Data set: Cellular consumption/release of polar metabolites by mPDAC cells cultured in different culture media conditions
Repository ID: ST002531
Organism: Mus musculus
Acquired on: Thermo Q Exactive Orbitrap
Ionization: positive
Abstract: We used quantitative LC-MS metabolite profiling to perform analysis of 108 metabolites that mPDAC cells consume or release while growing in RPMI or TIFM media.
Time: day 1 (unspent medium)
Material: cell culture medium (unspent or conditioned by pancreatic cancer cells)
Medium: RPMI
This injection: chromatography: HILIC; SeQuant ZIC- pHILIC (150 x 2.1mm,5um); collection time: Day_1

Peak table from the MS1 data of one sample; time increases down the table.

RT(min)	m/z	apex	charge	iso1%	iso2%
10.47	99.431	9.1e4	-	-	-
10.47	200.129	8.7e4	-	-	-
10.47	87.603	7.9e4	-	-	-
10.49	164.093	6.2e5	-	-	-
10.49	102.055	4.5e5	-	-	-
10.49	184.128	3.4e5	-	-	-
10.49	339.346	3.4e5	-	-	-
10.49	231.055	2.0e5	-	-	-
10.49	175.090	1.7e5	-	-	-
10.49	324.219	1.6e5	-	-	-
10.49	285.120	1.2e5	-	-	-
10.51	296.157	5.9e5	-	-	-
10.51	153.093	2.9e5	-	-	-
10.51	257.081	2.1e5	-	-	-
10.51	129.055	1.4e5	-	-	-
10.51	363.240	1.3e5	-	-	-
10.51	201.088	1.1e5	-	-	-
10.51	180.117	1.1e5	-	-	-
10.51	98.953	9.7e4	-	-	-
10.51	81.562	7.9e4	-	-	-
10.51	74.221	5.5e4	-	-	-
10.53	147.071	3.6e5	-	-	-
10.53	187.108	1.5e5	-	-	-
10.53	103.087	1.0e5	-	-	-
10.53	130.465	9.6e4	-	-	-
10.53	334.093	9.4e4	-	-	-
10.53	262.145	8.8e4	-	-	-
10.55	242.136	3.3e5	-	-	-
10.55	257.163	1.8e5	-	-	-
10.55	260.075	1.4e5	-	-	-
10.55	217.119	1.4e5	-	-	-
10.55	166.094	1.1e5	-	-	-
10.55	356.075	9.8e4	-	-	-
10.55	239.148	9.2e4	-	-	-
10.55	310.133	9.0e4	-	-	-
10.55	98.821	8.8e4	-	-	-
10.55	149.024	8.2e4	-	-	-
10.57	319.162	4.7e5	-	-	-
10.57	162.613	4.6e5	-	-	-
10.57	296.213	4.3e5	-	-	-
10.57	310.311	1.6e5	-	-	-
10.57	354.183	1.2e5	-	-	-
10.57	213.124	1.1e5	-	-	-
10.57	167.101	9.1e4	-	-	-
10.57	115.995	8.6e4	-	-	-
10.57	301.951	7.9e4	-	-	-
10.57	172.153	6.0e4	-	-	-
10.59	138.064	2.9e5	-	-	-
10.59	167.093	2.3e5	-	-	-
10.59	424.134	1.7e5	-	-	-
10.59	223.049	1.2e5	-	-	-
10.59	167.082	1.1e5	-	-	-
10.59	319.074	9.8e4	-	-	-
10.59	89.079	9.6e4	-	-	-
10.59	159.616	9.2e4	-	-	-
10.59	228.109	7.9e4	-	-	-
10.59	157.061	7.1e4	-	-	-
10.59	320.609	6.3e4	-	-	-
10.61	120.048	4.6e5	-	-	-
10.61	202.071	2.2e5	-	-	-
10.61	139.056	1.6e5	-	-	-
10.61	216.036	1.5e5	-	-	-
10.61	163.108	1.2e5	-	-	-
10.61	332.186	1.0e5	-	-	-
10.61	74.024	9.8e4	-	-	-
10.61	132.912	6.3e4	-	-	-
10.61	211.764	5.8e4	-	-	-
10.63	91.050	6.0e5	-	-	-
10.63	179.085	5.7e5	-	-	-
10.63	146.981	5.1e5	-	-	-
10.63	178.009	3.6e5	-	-	-
10.63	290.137	3.2e5	-	-	-
10.63	438.071	2.6e5	-	-	-
10.63	76.031	2.3e5	-	-	-
10.63	161.075	2.1e5	-	-	-
10.63	159.558	2.0e5	-	-	-
10.63	337.042	1.9e5	-	-	-
10.63	346.102	1.5e5	-	-	-
10.63	175.072	1.4e5	-	-	-
10.63	313.057	1.0e5	-	-	-
10.63	133.069	9.2e4	-	-	-
10.63	295.114	8.6e4	-	-	-
10.63	238.119	7.2e4	-	-	-
10.63	156.027	6.5e4	-	-	-
10.63	143.511	6.3e4	-	-	-
10.63	195.079	6.0e4	-	-	-
10.63	163.634	5.9e4	-	-	-
10.65	160.041	2.1e5	-	-	-
10.65	88.040	1.8e5	-	-	-
10.65	152.034	6.9e4	-	-	-
10.67	341.056	3.6e5	-	-	-
10.67	138.054	2.8e5	-	-	-
10.67	138.066	1.7e5	-	-	-
10.67	116.035	1.3e5	-	-	-
10.67	280.135	1.1e5	-	-	-
10.67	335.039	6.1e4	-	-	-
10.67	300.202	5.5e4	-	-	-
10.69	147.085	1.7e5	-	-	-
10.69	170.129	8.3e4	-	-	-
10.69	173.117	7.9e4	-	-	-
10.69	142.087	7.3e4	-	-	-
10.69	151.063	6.7e4	-	-	-
10.69	100.087	4.5e4	-	-	-
10.71	424.106	1.2e5	-	-	-
10.71	258.139	1.2e5	-	-	-
10.71	335.097	9.8e4	-	-	-
10.71	363.037	9.4e4	-	-	-
10.71	273.120	8.7e4	-	-	-
10.71	306.182	8.6e4	-	-	-
10.71	169.098	7.3e4	-	-	-
10.71	299.185	5.6e4	-	-	-
10.72	113.159	1.7e5	-	-	-
10.72	283.123	1.2e5	-	-	-
10.72	136.097	9.3e4	-	-	-
10.72	147.061	8.1e4	-	-	-
10.72	753.782	6.9e4	-	-	-
10.72	159.504	6.2e4	-	-	-
10.72	204.124	5.5e4	-	-	-
10.72	309.115	5.3e4	-	-	-
10.74	213.090	2.2e5	-	-	-
10.74	325.171	2.1e5	-	-	-
10.74	204.005	1.4e5	-	-	-
10.74	440.385	8.1e4	-	-	-
10.74	238.200	6.0e4	-	-	-
10.74	86.097	5.5e4	-	-	-
10.76	283.154	3.7e5	-	-	-
10.76	276.120	3.3e5	-	-	-
10.76	113.167	2.0e5	-	-	-
10.76	332.096	1.9e5	-	-	-
10.76	254.144	9.7e4	-	-	-
10.76	198.053	8.8e4	-	-	-
10.76	503.163	8.5e4	-	-	-
10.76	197.042	8.1e4	-	-	-
10.76	122.081	6.9e4	-	-	-
10.76	201.160	5.8e4	-	-	-
10.76	151.087	4.8e4	-	-	-
10.76	210.088	4.8e4	-	-	-
10.78	321.151	4.5e5	-	-	-
10.78	237.137	1.3e5	-	-	-
10.78	274.093	1.2e5	-	-	-
10.78	317.167	9.8e4	-	-	-
10.78	252.145	6.8e4	-	-	-
10.78	424.008	6.7e4	-	-	-
10.78	647.459	6.4e4	-	-	-
10.78	197.556	5.8e4	-	-	-
10.78	96.045	5.1e4	-	-	-
10.78	301.948	4.9e4	-	-	-
10.78	506.436	4.7e4	-	-	-
10.78	416.215	4.7e4	-	-	-
10.80	178.092	3.8e5	-	-	-
10.80	113.160	3.0e5	-	-	-
10.80	112.157	2.9e5	-	-	-
10.80	114.161	1.4e5	-	-	-
10.80	113.170	1.4e5	-	-	-
10.80	235.072	1.1e5	-	-	-
10.80	111.056	7.9e4	-	-	-
10.80	662.517	5.7e4	-	-	-
10.80	137.138	5.2e4	-	-	-
10.80	270.146	4.5e4	-	-	-
10.82	285.169	5.0e5	-	-	-
10.82	293.107	1.3e5	-	-	-
10.82	147.085	1.1e5	-	-	-
10.82	647.129	1.1e5	-	-	-
10.82	191.141	1.1e5	-	-	-
10.82	172.097	1.0e5	-	-	-
10.82	228.124	8.2e4	-	-	-
10.82	184.109	7.8e4	-	-	-
10.82	103.062	7.4e4	-	-	-
10.82	168.069	6.9e4	-	-	-
10.82	523.456	6.8e4	-	-	-
10.82	197.093	5.6e4	-	-	-
10.82	180.102	4.9e4	-	-	-
10.82	134.118	4.8e4	-	-	-
10.82	136.105	4.6e4	-	-	-
10.82	165.626	4.4e4	-	-	-
10.84	642.173	1.6e5	-	-	-
10.84	275.174	1.2e5	-	-	-
10.84	318.131	1.1e5	-	-	-
10.84	669.111	9.2e4	-	-	-
10.84	115.088	8.7e4	-	-	-
10.84	168.947	6.1e4	-	-	-
10.84	753.775	5.9e4	-	-	-
10.84	137.984	5.5e4	-	-	-
10.84	100.076	5.3e4	-	-	-
10.84	903.635	5.3e4	-	-	-
10.84	668.150	4.6e4	-	-	-
10.84	199.170	4.5e4	-	-	-
10.84	271.362	4.4e4	-	-	-
10.86	182.085	1.8e5	-	-	-
10.86	625.146	1.4e5	-	-	-
10.86	372.191	1.2e5	-	-	-
10.86	638.265	1.2e5	-	-	-
10.86	335.157	1.1e5	-	-	-
10.86	203.053	1.0e5	-	-	-
10.86	244.119	7.8e4	-	-	-
10.86	303.140	7.3e4	-	-	-
10.86	294.155	5.2e4	-	-	-
10.88	109.124	5.2e5	-	-	-
10.88	263.136	2.7e5	-	-	-
10.88	351.152	2.5e5	-	-	-
10.88	113.176	1.4e5	-	-	-
10.88	90.055	1.0e5	-	-	-
10.88	336.327	9.2e4	-	-	-
10.88	305.146	9.2e4	-	-	-
10.88	438.380	6.6e4	-	-	-
10.88	360.324	6.1e4	-	-	-
10.88	94.053	4.4e4	-	-	-
10.90	286.153	3.5e5	-	-	-
10.90	105.104	2.3e5	-	-	-
10.90	365.106	2.0e5	-	-	-
10.90	322.911	1.2e5	-	-	-
10.90	79.990	8.3e4	-	-	-
10.90	267.119	6.1e4	-	-	-
10.92	261.122	4.3e5	1	15	-
10.92	183.113	8.1e4	-	-	-
10.92	392.288	5.4e4	-	-	-
10.94	128.954	3.8e5	-	-	-
10.94	189.135	2.1e5	-	-	-
10.94	175.119	1.7e5	-	-	-
10.94	113.175	1.1e5	-	-	-
10.94	195.155	7.2e4	-	-	-
10.94	160.181	6.9e4	-	-	-
10.94	250.178	6.5e4	-	-	-
10.94	282.170	6.3e4	-	-	-
10.94	405.200	6.1e4	-	-	-
10.96	400.888	1.5e5	-	-	-
10.96	92.071	8.7e4	-	-	-
10.96	217.119	8.3e4	-	-	-
10.96	201.160	8.1e4	-	-	-
10.96	156.068	5.0e4	-	-	-
10.96	144.928	4.6e4	-	-	-
10.98	310.152	4.5e5	-	-	-
10.98	240.129	2.7e5	-	-	-
10.98	377.146	2.5e5	-	-	-
10.98	113.161	1.3e5	-	-	-
10.98	266.110	1.2e5	-	-	-
10.98	638.242	9.0e4	-	-	-
10.98	158.093	8.9e4	-	-	-
10.98	112.087	8.7e4	-	-	-
10.98	316.189	8.4e4	-	-	-
10.98	277.152	5.6e4	-	-	-
10.98	344.245	5.1e4	-	-	-
10.98	469.813	4.8e4	-	-	-
11.00	139.098	2.2e5	-	-	-
11.00	300.108	1.2e5	-	-	-
11.00	324.219	1.1e5	-	-	-
11.00	302.148	1.1e5	-	-	-
11.00	360.151	9.4e4	-	-	-
11.00	123.056	6.9e4	-	-	-
11.00	358.224	6.4e4	-	-	-
11.00	146.044	6.0e4	-	-	-
11.00	309.149	5.9e4	-	-	-
11.00	101.116	5.3e4	-	-	-
11.00	416.216	4.8e4	-	-	-
11.00	277.096	4.5e4	-	-	-
11.00	248.135	4.4e4	-	-	-
11.02	318.199	1.6e5	-	-	-
11.02	140.082	7.1e4	-	-	-
11.02	212.161	6.9e4	-	-	-
11.02	138.056	6.9e4	-	-	-
11.02	209.178	6.1e4	-	-	-
11.02	299.116	5.9e4	-	-	-
11.02	286.991	4.3e4	-	-	-
11.02	342.203	4.3e4	-	-	-
11.04	284.996	3.9e5	-	-	-
11.04	271.028	2.2e5	-	-	-
11.04	271.182	1.7e5	-	-	-
11.04	278.988	1.2e5	-	-	-
11.04	332.134	1.2e5	-	-	-
11.04	159.558	9.7e4	-	-	-
11.04	251.042	6.3e4	-	-	-
11.04	286.209	5.1e4	-	-	-
11.04	168.069	4.4e4	-	-	-
11.06	306.978	1.9e5	-	-	-
11.06	314.215	1.7e5	-	-	-
11.06	271.134	1.4e5	-	-	-
11.06	306.188	8.8e4	-	-	-
11.06	156.084	7.5e4	-	-	-
11.08	240.168	3.6e5	-	-	-
11.08	232.141	2.5e5	-	-	-
11.08	299.196	1.0e5	-	-	-
11.08	104.067	7.0e4	-	-	-
11.08	174.113	5.4e4	-	-	-
11.08	865.329	5.2e4	-	-	-
11.10	288.177	5.7e5	-	-	-
11.10	249.046	5.6e5	-	-	-
11.10	349.213	7.7e4	-	-	-
11.10	318.080	6.9e4	-	-	-
11.10	287.174	5.9e4	-	-	-
11.12	136.043	3.1e5	-	-	-
11.12	164.930	1.1e5	-	-	-
11.12	163.098	1.0e5	-	-	-
11.12	287.193	7.7e4	-	-	-
11.12	383.179	5.9e4	-	-	-
11.12	268.112	5.6e4	-	-	-
11.12	243.036	5.6e4	-	-	-
11.12	136.097	5.2e4	-	-	-
11.12	235.093	4.3e4	-	-	-
11.15	243.120	3.0e5	-	-	-
11.15	306.132	2.0e5	-	-	-
11.15	262.908	1.7e5	-	-	-
11.15	403.085	1.5e5	-	-	-
11.15	212.106	1.2e5	-	-	-
11.15	260.077	1.0e5	-	-	-
11.15	238.059	8.2e4	-	-	-
11.15	300.892	7.4e4	-	-	-
11.15	294.207	5.4e4	-	-	-
11.17	199.170	4.4e4	-	-	-
11.19	278.910	6.4e4	-	-	-
11.21	289.140	5.9e4	-	-	-
11.25	671.798	5.9e4	-	-	-
11.25	540.835	5.1e4	-	-	-
11.25	176.962	4.5e4	-	-	-
11.25	534.857	4.3e4	-	-	-
11.27	438.843	3.3e5	-	-	-
11.27	336.895	2.3e5	-	-	-
11.27	629.841	8.4e4	-	-	-
11.27	536.821	8.3e4	-	-	-
11.27	460.825	7.9e4	-	-	-
11.27	676.752	6.8e4	-	-	-
11.27	727.818	5.8e4	-	-	-
11.27	634.797	5.4e4	-	-	-
11.29	416.861	3.1e5	-	-	-
11.29	433.888	2.7e5	-	-	-
11.29	531.865	1.3e5	-	-	-
11.29	414.885	5.4e4	-	-	-
11.29	400.901	5.0e4	-	-	-
11.31	414.898	5.0e4	-	-	-
11.31	460.869	4.6e4	-	-	-
11.33	358.877	2.1e5	-	-	-
11.33	353.921	2.1e5	-	-	-
11.33	557.862	6.0e4	-	-	-
11.33	229.095	5.3e4	-	-	-
11.33	232.095	4.4e4	-	-	-
11.35	654.771	4.5e4	-	-	-
11.35	573.821	4.4e4	-	-	-
11.37	436.880	6.7e4	-	-	-
11.39	252.081	1.0e5	-	-	-
11.41	218.125	3.5e5	1	10	-
11.41	237.088	1.1e5	-	-	-
11.45	192.066	5.2e4	-	-	-
11.47	471.220	1.8e5	1	24	-
11.47	198.098	1.4e5	-	-	-
11.47	380.859	1.2e5	-	-	-
11.47	338.902	9.9e4	-	-	-
11.49	247.141	3.3e5	-	-	-
11.49	478.836	1.5e5	-	-	-
11.55	203.053	3.1e5	-	-	-
11.55	244.080	2.9e5	-	-	-
11.55	213.095	4.9e4	-	-	-
11.55	564.799	4.4e4	-	-	-
11.57	274.093	6.1e4	-	-	-
11.59	272.126	3.3e5	-	-	-
11.59	240.926	1.6e5	-	-	-
11.59	330.203	6.2e4	-	-	-
11.59	254.176	4.4e4	-	-	-
11.61	293.146	1.9e5	-	-	-
11.61	141.079	8.5e4	-	-	-
11.61	257.107	6.2e4	-	-	-
11.61	458.862	5.8e4	-	-	-
11.63	246.134	9.7e4	-	-	-
11.63	213.088	7.9e4	-	-	-
11.63	216.124	6.7e4	-	-	-
11.63	222.118	6.6e4	-	-	-
11.63	360.885	6.5e4	-	-	-
11.63	464.287	4.7e4	-	-	-
11.63	278.212	4.4e4	-	-	-
11.63	228.233	4.4e4	-	-	-
11.63	753.781	4.4e4	-	-	-
11.65	481.215	1.4e5	-	-	-
11.65	337.139	1.4e5	-	-	-
11.65	159.561	1.2e5	-	-	-
11.65	337.212	1.1e5	-	-	-
11.65	300.893	8.2e4	-	-	-
11.65	273.109	6.8e4	-	-	-
11.65	350.418	6.6e4	-	-	-
11.65	469.810	5.5e4	-	-	-
11.65	431.067	5.4e4	-	-	-
11.65	154.087	4.7e4	-	-	-
11.65	586.857	4.7e4	-	-	-
11.65	188.444	4.6e4	-	-	-
11.67	519.124	4.7e5	-	-	-
11.67	363.169	2.6e5	1	22	-
11.67	202.125	1.1e5	-	-	-
11.67	70.064	9.7e4	-	-	-
11.67	247.104	9.7e4	-	-	-
11.67	212.128	7.3e4	-	-	-
11.67	159.502	6.5e4	-	-	-
11.67	217.130	6.4e4	-	-	-
11.67	114.092	5.7e4	-	-	-
11.67	159.499	5.0e4	-	-	-
11.67	92.482	4.9e4	-	-	-
11.67	301.949	4.7e4	-	-	-
11.67	221.040	4.6e4	-	-	-
11.67	97.533	4.5e4	-	-	-
11.69	84.292	4.4e5	-	-	-
11.69	440.150	3.2e5	-	-	-
11.69	457.132	2.4e5	-	-	-
11.69	359.155	1.7e5	-	-	-
11.69	70.066	7.8e4	-	-	-
